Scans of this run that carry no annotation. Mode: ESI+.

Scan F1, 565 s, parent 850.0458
168.055/76 184.074/185 192.962/65 193.095/72 262.962/67 305.984/366 306.983/71 328.965/76 352.293/67 367.193/93 387.293/59 421.970/71 504.351/61 651.534/84 675.968/101 784.567/76 808.004/999 809.010/187 810.009/86 827.017/61 831.550/69 850.047/214

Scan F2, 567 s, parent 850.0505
100.075/60 170.115/68 183.954/84 184.075/130 191.001/62 282.237/62 292.074/66 303.988/70 305.978/379 307.985/60 366.137/72 391.937/68 520.124/68 563.955/72 628.007/60 675.982/155 808.006/999 809.002/84 809.994/66 846.567/109 846.610/72 850.050/214

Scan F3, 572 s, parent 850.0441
138.057/99 184.077/242 224.216/99 240.237/91 256.973/88 281.179/77 303.931/74 305.951/116 305.980/363 306.993/96 319.934/99 456.961/77 476.306/83 480.552/77 675.968/80 676.924/77 698.442/74 712.873/74 807.998/999 809.017/165 846.571/116 850.054/237

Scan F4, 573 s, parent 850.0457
184.072/247 238.942/196 259.999/129 264.280/172 285.003/145 289.028/129 305.982/458 355.034/137 431.892/133 454.107/172 497.010/141 551.318/133 652.485/176 782.579/129 791.035/161 805.523/137 808.003/999 808.999/157 831.556/137 846.610/141 847.688/133 850.049/670

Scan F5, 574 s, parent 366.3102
85.103/47 86.095/32 125.000/106 135.118/27 184.075/999 185.082/53 186.076/26 189.169/22 264.202/47 264.270/672 265.275/168 267.269/33 284.296/52 287.233/39 329.247/29 336.282/52 357.259/52 357.305/213 357.757/23 357.805/88 358.308/80 358.795/38

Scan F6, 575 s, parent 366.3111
86.095/40 95.084/45 98.983/22 125.003/82 154.148/21 184.028/31 184.074/999 185.079/48 186.090/29 208.205/24 232.024/21 249.259/23 264.271/446 265.277/107 266.282/21 267.272/22 284.302/56 285.296/35 357.304/287 357.811/82 358.241/27 364.299/24

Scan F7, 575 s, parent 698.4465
87.044/168 88.051/43 145.089/54 198.083/32 200.098/42 200.129/32 203.127/62 219.206/28 285.267/32 312.307/29 563.359/27 617.380/28 646.431/66 656.907/27 675.442/45 683.131/29 690.135/43 695.770/34 695.977/311 696.171/39 696.476/368 698.455/999

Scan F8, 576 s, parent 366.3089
86.096/70 124.959/34 125.002/109 149.136/32 182.120/40 184.048/137 184.076/999 264.238/35 264.270/496 265.270/145 267.197/48 268.271/34 284.287/107 294.329/34 310.847/32 329.773/46 331.265/38 341.858/42 357.254/35 357.301/201 357.807/145 358.310/38

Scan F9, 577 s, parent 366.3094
83.080/31 85.101/37 86.099/41 123.119/27 125.002/79 138.056/24 151.089/25 155.189/30 184.074/999 185.074/33 186.165/23 240.964/29 264.269/483 265.270/94 266.140/26 284.218/34 284.298/30 285.308/44 357.306/249 357.804/119 358.305/72 364.262/31

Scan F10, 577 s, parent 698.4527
87.043/138 117.091/49 184.071/52 200.122/45 226.120/37 257.046/45 274.089/32 316.187/38 339.289/38 360.202/36 417.249/33 472.287/49 502.807/40 594.920/48 623.422/42 647.006/42 674.250/33 675.432/95 676.462/42 695.974/317 696.480/130 698.452/999

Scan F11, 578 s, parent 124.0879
116.969/82 124.089/999

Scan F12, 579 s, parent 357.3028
133.978/78 170.867/55 184.076/999 185.073/116 208.210/58 224.175/73 262.265/58 264.269/543 265.274/75 300.298/131 310.276/67 315.238/93 336.954/44 354.949/55 355.273/32 357.303/180

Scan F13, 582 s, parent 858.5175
88.042/65 111.119/148 120.092/61 120.970/199 184.076/253 208.001/999 264.274/127 305.982/327 306.975/81 320.161/81 461.260/72 532.249/76 549.550/65 651.539/183 652.552/68 673.512/264 674.527/210 677.577/102 771.483/70 855.533/66 856.468/78 858.518/722

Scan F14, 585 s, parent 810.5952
125.003/22 146.981/86 184.075/999 185.079/57 208.004/33 415.318/21 605.535/27 623.513/40 624.498/31 627.528/88 628.530/39 629.546/23 630.539/29 751.522/89 752.526/35 753.584/21 806.554/45 807.548/39 807.592/30 808.413/21 808.581/105 810.598/362

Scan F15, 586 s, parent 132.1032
86.096/573 97.011/828 107.017/284 109.024/183 111.020/497 115.956/124 118.025/136 118.971/189 120.027/431 124.965/124 132.103/999

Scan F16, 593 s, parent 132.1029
86.096/973 89.906/298 97.010/882 98.009/467 106.016/960 111.021/947 112.019/661 116.966/324 120.027/688 121.963/532 122.023/454 132.107/999

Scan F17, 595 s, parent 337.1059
85.101/92 116.966/99 151.111/68 201.172/72 240.097/68 280.160/140 294.822/89 303.191/58 331.883/61 335.211/85 337.109/999

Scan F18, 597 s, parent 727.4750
87.043/23 125.001/42 184.074/999 185.077/27 339.293/56 367.318/26 392.300/12 589.549/17 704.968/14 724.522/17 724.997/35 725.498/31 727.473/125

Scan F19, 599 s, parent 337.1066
90.972/43 139.999/93 171.033/53 279.194/83 291.240/66 300.239/37 333.060/159 335.211/216 337.107/999

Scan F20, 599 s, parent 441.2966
86.099/234 130.158/107 137.080/107 163.015/102 176.982/93 187.055/141 192.938/102 199.026/102 233.003/102 237.018/112 255.090/117 256.093/117 258.005/97 265.081/117 269.006/107 338.370/112 339.188/127 341.019/97 359.187/117 377.229/151 411.274/141 441.301/999

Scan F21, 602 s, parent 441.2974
86.097/72 87.029/66 87.044/52 99.065/56 171.003/50 173.142/79 189.009/90 191.008/81 203.022/52 219.140/72 243.056/61 290.185/61 297.144/52 339.179/90 358.183/61 363.184/88 377.210/63 399.250/54 400.780/52 400.992/54 418.778/108 441.297/999

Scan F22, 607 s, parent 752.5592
131.087/98 135.116/103 146.985/98 164.013/103 184.075/843 185.085/106 203.180/96 294.314/140 307.304/204 337.109/96 361.276/810 362.282/96 367.322/268 392.291/342 570.517/107 611.544/177 694.500/181 708.512/147 709.503/122 749.582/104 750.546/342 752.557/999

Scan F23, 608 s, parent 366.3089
119.089/56 124.998/77 184.047/77 184.075/742 185.068/46 185.078/65 185.115/96 245.029/49 262.257/53 264.268/999 265.204/43 266.272/43 268.291/130 284.292/49 322.250/53 357.301/182 358.153/84 358.303/37 358.696/34

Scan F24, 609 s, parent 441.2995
118.922/56 168.978/60 181.058/56 184.077/46 213.039/74 219.220/56 245.064/60 268.789/53 291.132/51 315.155/44 357.231/86 359.192/72 371.198/60 399.230/63 409.773/65 417.728/49 420.696/51 421.203/49 422.398/44 423.276/56 439.232/51 441.298/999

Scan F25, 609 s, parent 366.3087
95.088/56 98.985/79 124.999/138 179.004/64 184.040/150 184.075/999 185.081/112 197.088/135 199.972/64 263.299/49 264.267/374 264.862/52 265.830/60 267.269/112 299.309/64 305.176/82 329.098/82 357.303/296 357.797/142

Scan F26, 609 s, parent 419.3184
85.099/536 86.103/133 127.143/87 127.161/142 149.024/999 150.031/165 167.036/316 174.908/101 177.123/101 184.076/330 192.098/105 195.071/133 199.027/128 247.102/96 261.227/188 293.179/197 339.195/128 340.322/119 347.225/110 379.751/124 410.210/179 417.027/92

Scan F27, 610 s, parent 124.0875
123.054/427 123.092/61 123.966/90 124.087/999 124.146/55

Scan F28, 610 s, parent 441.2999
85.102/54 104.062/46 116.985/56 151.134/44 163.001/56 171.025/48 175.029/42 184.070/54 188.943/46 189.034/38 194.048/48 221.064/40 227.038/42 241.071/52 302.009/56 315.160/38 357.196/54 358.183/60 363.326/72 385.234/44 439.370/52 441.299/999

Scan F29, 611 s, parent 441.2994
86.097/81 157.022/40 163.016/52 167.006/43 177.925/44 184.893/44 185.003/54 186.964/40 198.027/46 217.894/43 237.109/41 265.279/38 322.786/49 359.192/90 383.296/38 419.254/52 421.272/52 421.363/54 421.748/41 422.769/51 434.245/60 441.299/999

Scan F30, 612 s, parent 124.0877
84.047/76 124.087/999

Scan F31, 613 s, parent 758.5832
86.097/15 125.001/33 135.117/10 184.075/999 185.078/42 337.102/16 367.322/55 390.278/19 392.287/12 615.583/12 733.489/13 755.019/13 755.547/10 756.498/185 756.581/29 756.996/123

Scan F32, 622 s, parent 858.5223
117.068/79 120.969/173 147.122/84 184.074/774 203.184/79 208.000/706 305.978/101 313.276/228 385.278/114 441.297/176 599.505/560 600.512/84 651.537/315 652.531/89 671.507/494 672.508/381 673.514/340 674.513/82 854.572/274 855.573/171 856.509/334 858.520/999

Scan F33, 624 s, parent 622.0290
175.136/27 245.937/29 247.925/24 269.931/45 274.937/23 285.954/42 287.943/55 293.198/29 306.916/20 329.959/24 331.956/45 373.962/29 393.961/26 395.947/35 413.978/29 455.995/42 477.999/52 540.006/67 558.020/32 619.379/102 620.381/25 622.030/999

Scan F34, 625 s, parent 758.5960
125.000/48 184.074/999 185.077/48 367.319/45 368.325/12 369.327/17 390.279/16 615.575/12 623.504/17 755.014/11 755.544/11 756.487/54 756.584/41 756.993/33 758.600/35

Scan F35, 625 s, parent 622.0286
81.034/20 210.923/20 229.920/24 245.941/37 270.914/24 272.931/25 285.955/59 287.944/20 289.942/28 291.938/25 329.960/31 370.954/34 476.002/20 477.986/24 540.016/32 549.199/21 558.011/64 577.411/31 618.183/22 619.370/139 620.382/78 622.031/999

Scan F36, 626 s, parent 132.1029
74.939/89 86.096/999 97.007/117 98.007/94 100.018/150 109.018/89 111.006/108 111.022/389 112.018/244 115.968/136 116.974/122 120.019/145 121.967/131 132.101/535

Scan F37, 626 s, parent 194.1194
135.041/372 136.046/132 137.067/80 138.956/94 149.191/52 177.072/122 190.992/118 194.116/999

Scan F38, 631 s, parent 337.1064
122.876/81 273.954/145 281.948/145 311.987/73 320.197/90 332.853/132 335.150/102 337.107/999

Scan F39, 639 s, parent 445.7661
135.931/479 154.966/383 163.019/712 171.036/643 174.987/370 184.074/999 197.070/493 200.122/383 205.057/438 207.012/383 214.044/397 231.043/808 237.111/506 261.046/753 270.231/465 276.063/383 295.799/438 301.067/917 301.130/383 357.176/712 369.172/452 443.312/383

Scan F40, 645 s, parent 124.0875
115.965/53 124.089/999

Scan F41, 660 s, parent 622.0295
185.003/33 204.972/31 245.939/41 247.930/29 265.941/55 267.944/33 285.949/39 287.942/43 330.961/31 333.950/25 373.972/43 395.970/25 413.969/38 455.989/53 477.985/28 540.008/68 574.362/37 618.763/26 619.369/158 620.241/32 620.367/47 622.030/999

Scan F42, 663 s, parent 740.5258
91.057/46 95.086/90 117.069/66 119.090/64 184.075/511 186.080/61 239.238/78 313.273/323 314.284/85 330.285/91 361.275/48 362.297/43 367.294/74 599.446/90 599.506/999 600.503/396 601.517/51 736.568/53 736.609/59 737.509/45 737.590/58 740.521/745

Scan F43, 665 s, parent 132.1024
86.092/671 87.050/281 88.003/453 97.008/999 107.013/937 109.020/500 110.016/281 111.020/437 115.967/265 120.028/937 120.969/219 132.100/781

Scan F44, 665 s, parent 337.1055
85.099/63 125.097/83 134.095/39 149.069/50 150.105/61 169.047/59 173.088/41 319.247/39 335.186/46 335.218/126 337.105/999

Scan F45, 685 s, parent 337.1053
81.067/65 97.064/63 172.986/65 191.107/78 192.097/78 193.087/47 205.121/52 221.151/71 273.259/52 279.190/58 303.165/47 319.264/60 320.208/47 335.222/149 337.105/999

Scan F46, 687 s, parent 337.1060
109.022/53 137.130/37 150.100/41 172.110/33 192.915/94 196.130/33 224.754/53 257.125/39 276.276/55 296.339/78 298.015/59 298.975/51 310.900/49 311.976/59 335.227/116 335.333/33 337.103/999

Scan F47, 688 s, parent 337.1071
86.059/53 163.128/83 183.086/66 184.178/69 217.160/50 273.188/50 291.196/55 319.254/44 321.099/80 335.081/64 335.191/111 335.222/152 337.106/999

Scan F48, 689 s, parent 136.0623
76.935/162 117.959/85 119.035/72 136.064/999

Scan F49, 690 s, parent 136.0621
116.975/46 117.962/224 136.064/999

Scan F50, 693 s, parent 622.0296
117.086/41 186.968/48 227.812/38 228.915/37 228.968/44 245.936/65 266.762/43 273.190/33 379.267/35 392.049/37 393.972/33 429.249/33 477.989/71 483.935/41 487.308/35 540.005/45 558.104/44 573.368/128 574.378/43 619.365/295 620.373/140 622.028/999

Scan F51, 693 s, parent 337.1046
86.098/149 171.926/54 199.020/127 216.169/113 220.997/163 245.079/172 289.876/145 290.296/81 294.047/113 317.079/122 318.222/118 320.085/99 320.259/63 334.238/113 335.220/312 335.253/50 337.106/999

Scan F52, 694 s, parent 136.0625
117.960/50 136.061/999

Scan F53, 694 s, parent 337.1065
83.080/58 95.047/72 115.962/52 133.088/77 179.092/61 189.077/66 221.154/61 255.038/61 291.255/83 297.162/55 297.340/61 298.217/52 312.902/61 317.153/63 321.322/50 335.222/99 335.253/83 337.106/999

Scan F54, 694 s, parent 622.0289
164.956/39 185.949/30 232.929/54 247.934/32 292.927/33 351.953/48 352.949/34 366.191/37 393.966/38 410.767/32 455.990/32 475.986/49 478.329/32 494.014/44 515.319/41 540.005/40 573.366/152 618.891/33 619.375/353 620.373/85 620.460/52 622.029/999

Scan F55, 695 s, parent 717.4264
87.043/66 99.079/38 131.034/35 151.115/87 184.074/122 193.164/38 258.161/34 307.280/34 313.273/44 313.739/34 363.184/37 441.223/35 497.279/999 498.289/142 499.278/67 575.455/51 575.505/199 576.449/54 576.514/140 578.523/39 715.569/33 717.429/482

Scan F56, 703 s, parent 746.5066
85.103/62 120.967/64 124.999/72 146.980/65 164.009/179 184.075/999 279.273/117 364.260/81 385.275/122 386.278/84 601.519/276 602.527/390 603.532/94 605.486/85 609.526/312 610.531/137 703.473/257 734.563/145 742.529/106 743.542/377 744.594/101 746.507/831

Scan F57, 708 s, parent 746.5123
83.086/109 119.087/128 120.965/115 123.116/109 164.010/88 184.073/999 258.171/77 313.279/112 361.274/535 385.280/88 390.271/137 601.517/193 602.525/169 605.453/82 605.493/143 609.516/270 610.529/102 703.462/325 704.481/169 734.549/132 742.553/111 746.507/699

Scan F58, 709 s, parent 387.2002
240.851/65 277.842/111 282.109/65 283.150/57 341.191/190 370.282/65 371.220/86 380.201/47 385.270/510 387.201/999

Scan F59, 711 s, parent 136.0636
76.932/60 94.891/81 115.966/77 117.960/130 118.065/95 119.035/84 136.062/999

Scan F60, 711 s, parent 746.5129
164.011/205 184.074/999 185.077/128 185.134/91 187.155/91 269.225/93 361.276/673 362.280/178 387.293/118 390.278/509 484.285/125 601.516/158 602.522/144 609.523/294 610.512/85 703.467/151 704.473/234 743.530/120 744.158/103 744.490/118 744.553/94 746.511/857

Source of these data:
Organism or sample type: Mus musculus
Acquired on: maXis
Run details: treatment: poly I:C, no Streptococcus; material: brain
Dataset: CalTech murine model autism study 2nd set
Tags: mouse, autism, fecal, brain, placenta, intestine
